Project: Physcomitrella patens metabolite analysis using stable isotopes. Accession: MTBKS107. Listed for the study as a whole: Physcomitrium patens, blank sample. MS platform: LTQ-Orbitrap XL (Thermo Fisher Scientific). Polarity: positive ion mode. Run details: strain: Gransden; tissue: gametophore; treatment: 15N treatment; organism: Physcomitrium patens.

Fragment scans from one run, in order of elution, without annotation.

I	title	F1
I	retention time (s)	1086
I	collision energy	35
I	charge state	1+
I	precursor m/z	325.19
Mass;RelativeIntensity
115.05;100
279.28;1
307.10;5

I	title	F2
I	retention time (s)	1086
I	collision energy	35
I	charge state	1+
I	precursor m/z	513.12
Mass;RelativeIntensity
147.09;4
231.03;3
265.09;100
377.14;2
395.14;4
458.93;1
469.13;2
477.12;1
494.21;2
495.03;6
504.08;2

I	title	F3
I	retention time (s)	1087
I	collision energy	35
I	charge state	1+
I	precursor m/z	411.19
Mass;RelativeIntensity
125.07;13
127.14;10
145.09;60
163.11;95
187.13;2
188.04;3
189.03;7
204.99;1
213.14;1
230.97;6
249.02;22
253.23;2
271.13;1
280.70;1
331.12;20
338.98;1
349.03;10
350.17;3
351.25;2
353.23;1
357.15;5
365.97;1
372.79;1
373.69;2
375.01;60
376.16;2
391.06;3
392.39;17
392.99;100
394.07;6
400.49;2
401.27;3
401.98;5
402.95;3

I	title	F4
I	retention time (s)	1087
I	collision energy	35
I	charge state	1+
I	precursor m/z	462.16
Mass;RelativeIntensity
147.05;100
265.26;2
281.14;2
282.17;21
282.82;68
299.14;1
418.25;1
443.55;4
444.22;11
453.03;6

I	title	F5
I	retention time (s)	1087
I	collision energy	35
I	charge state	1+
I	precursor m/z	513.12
Mass;RelativeIntensity
147.03;5
231.06;3
265.13;100
377.10;3
395.07;4
469.18;2
476.65;1
494.50;2
495.19;5
504.10;1

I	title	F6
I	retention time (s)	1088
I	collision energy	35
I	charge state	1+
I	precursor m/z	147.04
Mass;RelativeIntensity
91.10;2
101.17;1
118.99;100
129.06;14

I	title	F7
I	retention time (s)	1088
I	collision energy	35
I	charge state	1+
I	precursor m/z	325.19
Mass;RelativeIntensity
115.09;100
163.12;2
279.05;2
307.10;7
315.93;1

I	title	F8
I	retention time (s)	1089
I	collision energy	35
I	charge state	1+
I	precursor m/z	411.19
Mass;RelativeIntensity
125.09;12
127.11;8
145.08;58
163.05;85
187.17;2
188.72;4
189.43;6
205.09;3
213.25;2
227.37;1
231.00;6
249.08;23
253.16;1
255.26;1
271.16;4
273.08;1
281.17;1
331.14;20
339.27;2
345.29;1
349.08;12
350.26;2
357.08;5
367.04;2
373.32;1
374.45;7
375.08;43
389.24;1
391.26;4
392.27;12
393.01;100
394.13;5
400.92;5
401.61;4
402.22;3
402.92;5

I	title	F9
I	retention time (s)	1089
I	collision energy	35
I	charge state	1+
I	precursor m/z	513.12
Mass;RelativeIntensity
147.09;5
231.13;4
265.10;100
377.03;2
394.57;1
395.24;4
468.97;2
477.13;2
495.05;7
504.08;2

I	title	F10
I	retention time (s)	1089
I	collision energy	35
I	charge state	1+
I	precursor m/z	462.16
Mass;RelativeIntensity
147.04;100
237.17;3
263.29;3
264.25;1
265.25;1
277.05;1
282.10;22
282.81;68
299.27;2
388.22;1
399.24;3
400.32;3
416.24;2
417.24;8
418.25;7
443.30;8
444.22;24
448.02;1
452.91;16

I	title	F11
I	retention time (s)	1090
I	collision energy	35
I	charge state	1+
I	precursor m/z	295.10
Mass;RelativeIntensity
119.02;2
122.98;1
163.04;1
173.01;2
191.10;20
204.96;78
209.20;9
223.63;7
231.02;3
249.15;14
250.84;2
258.95;4
261.70;4
276.90;100

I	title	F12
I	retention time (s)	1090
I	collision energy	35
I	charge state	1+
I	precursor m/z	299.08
Mass;RelativeIntensity
163.06;100
253.12;2
280.23;2
281.06;7

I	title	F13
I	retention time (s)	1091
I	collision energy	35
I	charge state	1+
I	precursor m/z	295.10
Mass;RelativeIntensity
119.05;4
123.07;2
150.23;1
159.15;1
163.13;3
173.09;2
186.97;1
190.16;3
191.13;23
192.11;1
204.95;93
205.97;8
209.18;7
223.61;8
230.99;2
248.14;2
249.13;17
250.17;4
251.11;2
259.01;4
261.68;5
276.93;100
278.00;13
284.38;1
286.40;1

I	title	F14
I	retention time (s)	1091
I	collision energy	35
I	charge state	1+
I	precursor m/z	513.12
Mass;RelativeIntensity
147.14;5
231.00;3
265.09;100
377.17;2
395.12;5
469.21;2
476.93;2
494.63;3
495.28;4
503.48;2

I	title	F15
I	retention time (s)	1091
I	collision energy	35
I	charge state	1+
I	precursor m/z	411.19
Mass;RelativeIntensity
125.22;8
127.07;6
145.05;36
163.11;49
189.09;4
205.02;1
231.08;3
249.02;12
253.24;1
255.10;2
271.05;9
273.09;4
281.17;3
305.19;1
331.14;15
339.03;1
349.02;8
357.16;3
365.19;2
366.17;2
367.28;1
375.03;37
392.95;100
401.54;3
402.17;6
402.78;1

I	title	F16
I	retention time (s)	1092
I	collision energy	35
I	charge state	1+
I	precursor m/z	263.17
Mass;RelativeIntensity
85.12;1
87.10;2
103.04;100
133.15;4
207.09;4
217.16;1
219.18;2
245.18;77

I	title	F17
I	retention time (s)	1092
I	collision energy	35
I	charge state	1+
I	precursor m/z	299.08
Mass;RelativeIntensity
163.04;100
253.10;4
280.23;2
281.13;11

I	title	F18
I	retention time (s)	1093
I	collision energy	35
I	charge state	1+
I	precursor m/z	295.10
Mass;RelativeIntensity
119.03;4
123.15;1
133.01;1
143.23;1
150.10;2
163.09;3
172.97;3
186.94;1
190.28;3
191.03;22
192.18;2
193.28;2
204.95;95
206.00;8
209.14;7
223.67;14
230.44;1
231.11;2
233.09;1
248.34;3
249.11;16
250.23;3
251.08;3
258.87;6
261.65;6
272.06;1
276.87;100
278.05;15
284.90;2
285.93;2

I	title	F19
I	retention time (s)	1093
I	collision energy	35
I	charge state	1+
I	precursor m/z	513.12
Mass;RelativeIntensity
147.04;5
231.12;3
265.08;100
377.14;3
395.20;4
469.23;2
477.10;2
494.97;7
503.73;1

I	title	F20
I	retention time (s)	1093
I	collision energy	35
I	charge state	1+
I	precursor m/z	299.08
Mass;RelativeIntensity
163.03;100
253.12;5
280.28;3
281.03;13
290.01;1

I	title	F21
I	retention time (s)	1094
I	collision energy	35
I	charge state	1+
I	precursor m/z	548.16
Mass;RelativeIntensity
170.99;1
230.95;2
265.15;8
282.29;2
282.94;7
289.10;2
306.81;1
377.10;32
395.03;100
412.39;2
441.18;2
458.93;9
476.92;5
494.40;7
495.12;21
512.27;15
513.13;82
529.29;3
529.98;3
530.59;18
538.80;3

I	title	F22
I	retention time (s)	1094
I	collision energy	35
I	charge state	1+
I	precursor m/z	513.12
Mass;RelativeIntensity
147.06;5
231.07;3
265.14;100
266.13;10
377.20;8
395.05;9
458.90;3
469.21;1
476.94;4
494.10;1
494.91;13
502.59;1
503.55;2

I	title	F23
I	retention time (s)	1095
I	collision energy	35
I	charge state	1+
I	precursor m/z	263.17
Mass;RelativeIntensity
85.12;1
87.07;2
103.06;100
133.13;5
207.22;2
217.18;2
219.18;2
235.12;1
245.15;84

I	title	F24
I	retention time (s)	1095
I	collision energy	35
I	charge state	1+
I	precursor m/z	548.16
Mass;RelativeIntensity
171.13;1
230.98;2
265.14;8
282.06;2
282.84;7
289.01;2
306.70;1
373.04;1
377.16;27
395.03;100
412.22;1
458.34;1
459.06;7
476.37;1
477.14;3
486.00;2
494.20;3
494.97;26
503.25;2
504.22;2
511.44;3
512.30;14
513.01;96
528.66;1
529.27;4
530.55;25
538.71;2
539.35;2

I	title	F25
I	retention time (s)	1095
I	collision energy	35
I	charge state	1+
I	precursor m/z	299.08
Mass;RelativeIntensity
153.02;1
154.16;1
163.04;100
253.11;5
280.45;3
281.08;13

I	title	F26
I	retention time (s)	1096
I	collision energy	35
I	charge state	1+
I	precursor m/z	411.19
Mass;RelativeIntensity
125.07;9
127.08;4
139.18;1
145.15;20
163.12;28
231.25;2
249.07;6
253.18;4
255.13;8
271.03;22
273.13;10
281.17;2
305.15;3
322.20;2
331.18;12
349.30;4
351.33;3
356.94;6
365.23;1
366.22;2
367.19;1
374.99;29
388.92;1
393.01;100
394.13;1
402.07;8

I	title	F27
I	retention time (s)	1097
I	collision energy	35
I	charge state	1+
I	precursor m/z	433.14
Mass;RelativeIntensity
155.05;3
287.11;3
300.22;48
301.10;100
302.11;4
317.22;1
343.09;1
373.36;1
389.26;1
414.11;1
415.14;3
422.83;2
423.98;3
424.87;1

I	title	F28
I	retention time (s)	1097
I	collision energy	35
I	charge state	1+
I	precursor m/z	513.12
Mass;RelativeIntensity
147.04;5
230.98;5
265.12;100
333.14;1
351.27;1
377.04;3
394.55;1
395.16;6
469.24;2
477.04;3
494.42;2
495.22;7
503.37;2
504.26;1

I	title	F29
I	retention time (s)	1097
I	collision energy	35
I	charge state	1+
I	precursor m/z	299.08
Mass;RelativeIntensity
154.12;1
163.09;100
167.12;3
168.06;5
169.15;1
253.13;4
280.39;3
281.18;11

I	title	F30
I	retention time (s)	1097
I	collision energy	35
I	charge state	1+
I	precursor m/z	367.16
Mass;RelativeIntensity
119.06;1
137.08;6
187.12;1
205.14;2
219.23;2
231.10;7
233.32;1
249.01;2
261.22;2
277.30;2
295.32;1
305.43;8
306.18;7
307.17;2
313.22;4
320.89;3
322.25;2
323.17;5
326.29;2
331.08;18
343.91;3
348.46;19
349.07;100
351.28;1
351.99;1
353.19;2
357.99;13
358.69;1
360.98;2

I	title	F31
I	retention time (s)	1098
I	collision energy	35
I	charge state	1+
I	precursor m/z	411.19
Mass;RelativeIntensity
125.16;7
127.03;4
139.21;1
145.06;16
163.04;21
166.97;1
183.15;2
231.24;2
249.05;8
253.10;4
255.07;13
271.13;42
272.99;16
281.19;2
305.01;4
313.05;1
322.24;3
331.17;9
349.25;4
351.27;8
356.98;4
365.06;2
366.16;1
367.21;2
374.33;6
375.06;24
388.84;1
392.98;100
402.00;4

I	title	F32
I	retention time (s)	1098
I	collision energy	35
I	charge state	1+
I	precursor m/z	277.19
Mass;RelativeIntensity
85.09;1
86.07;3
87.18;4
100.05;21
101.08;100
102.04;5
103.11;2
115.07;2
170.06;1
171.15;18
172.06;2
187.10;2
205.09;2
230.25;5
231.21;21
232.25;5
233.20;13
234.31;2
258.13;1
259.15;5
267.20;1

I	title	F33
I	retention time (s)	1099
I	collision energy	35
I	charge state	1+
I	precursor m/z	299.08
Mass;RelativeIntensity
121.10;2
122.13;3
163.09;100
167.07;10
168.11;14
169.18;3
253.16;3
280.19;3
281.18;11

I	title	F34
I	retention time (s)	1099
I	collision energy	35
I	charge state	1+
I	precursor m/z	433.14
Mass;RelativeIntensity
155.18;3
287.24;3
301.05;100
317.09;2
343.20;2
389.26;3
414.38;2
415.20;4
423.53;2
424.14;3

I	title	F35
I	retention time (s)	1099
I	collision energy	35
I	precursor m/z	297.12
Mass;RelativeIntensity
121.09;20
167.04;100
233.21;1
279.14;11

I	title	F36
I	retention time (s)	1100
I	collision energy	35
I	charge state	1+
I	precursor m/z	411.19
Mass;RelativeIntensity
125.08;6
127.16;6
139.24;2
145.17;16
163.08;18
167.10;2
183.14;2
231.19;2
249.07;9
253.12;7
255.12;18
271.07;65
272.30;3
273.12;20
281.24;2
305.16;5
322.33;5
323.31;1
331.17;8
349.00;4
350.30;3
351.28;20
356.50;1
357.12;6
365.18;1
367.29;3
374.98;38
392.47;18
393.09;100
402.11;8

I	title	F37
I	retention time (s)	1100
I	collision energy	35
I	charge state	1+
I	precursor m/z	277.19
Mass;RelativeIntensity
86.02;3
87.09;4
100.09;17
101.02;100
102.04;6
103.14;3
115.11;1
133.13;2
170.16;1
171.11;15
172.15;1
185.95;1
187.15;1
230.16;4
231.21;19
232.22;8
233.15;14
234.26;1
259.17;2

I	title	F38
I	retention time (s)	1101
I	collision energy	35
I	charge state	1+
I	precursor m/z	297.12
Mass;RelativeIntensity
121.07;21
167.09;100
233.07;1
279.17;11

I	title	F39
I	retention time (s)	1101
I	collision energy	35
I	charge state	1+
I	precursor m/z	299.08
Mass;RelativeIntensity
121.04;16
122.10;18
123.20;2
163.06;77
167.08;66
168.08;100
169.07;21
234.14;2
253.07;3
280.15;15
281.13;18
289.54;2

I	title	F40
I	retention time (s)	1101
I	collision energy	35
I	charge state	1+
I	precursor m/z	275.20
Mass;RelativeIntensity
85.01;3
86.12;3
100.03;100
102.09;3
114.08;2
132.12;1
170.16;16
174.95;2
185.05;1
188.14;1
203.16;1
229.21;21
231.20;18
257.23;4
265.82;2
